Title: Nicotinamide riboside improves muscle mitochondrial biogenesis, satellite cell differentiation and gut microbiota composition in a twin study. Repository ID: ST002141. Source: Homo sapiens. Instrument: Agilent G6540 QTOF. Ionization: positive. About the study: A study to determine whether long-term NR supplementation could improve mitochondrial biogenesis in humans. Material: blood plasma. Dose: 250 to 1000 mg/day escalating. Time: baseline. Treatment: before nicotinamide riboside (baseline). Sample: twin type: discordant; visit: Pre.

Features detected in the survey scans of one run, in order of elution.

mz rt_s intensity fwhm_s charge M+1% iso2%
243.287 166 7.7e2 4 - - -
89.060 166 5.8e2 13 - - -
156.114 166 5.6e2 5 - - -
274.016 166 5.2e2 12 - - -
391.282 166 4.6e2 7 - - -
242.222 167 8.5e2 20 - - -
141.102 167 4.2e2 9 - - -
198.158 167 4.0e2 11 - - -
223.217 167 3.8e2 7 - - -
585.474 167 5.0e2 5 - - -
347.316 167 4.8e2 20 - - -
322.285 168 7.3e2 33 - - -
144.101 168 5.1e2 4 - - -
806.568 168 3.8e2 5 - - -
158.118 168 2.2e3 5 - - -
425.366 168 8.0e2 66 - - -
236.939 168 6.2e2 4 - - -
142.097 169 6.9e2 7 - - -
195.186 169 5.6e2 22 - - -
250.178 169 5.0e2 18 - - -
364.193 169 4.5e2 5 - - -
672.521 169 4.4e2 7 - - -
222.114 169 3.8e2 9 - - -
369.348 169 3.8e2 4 - - -
203.062 170 4.8e2 4 - - -
176.143 170 4.6e2 4 - - -
454.374 170 4.2e2 9 - - -
627.534 170 2.4e3 6 - - -
909.545 170 1.7e3 6 1 49 -
212.143 170 1.1e3 24 - - -
167.073 170 5.9e2 5 - - -
364.307 170 5.3e2 9 - - -
243.208 170 4.8e2 19 - - -
887.562 170 4.4e2 6 - - -
628.534 171 1.9e3 5 1 24 -
111.092 171 4.3e2 8 - - -
472.374 171 3.9e2 12 - - -
351.332 172 6.6e2 6 - - -
244.264 172 4.6e2 6 - - -
341.132 172 4.1e2 7 - - -
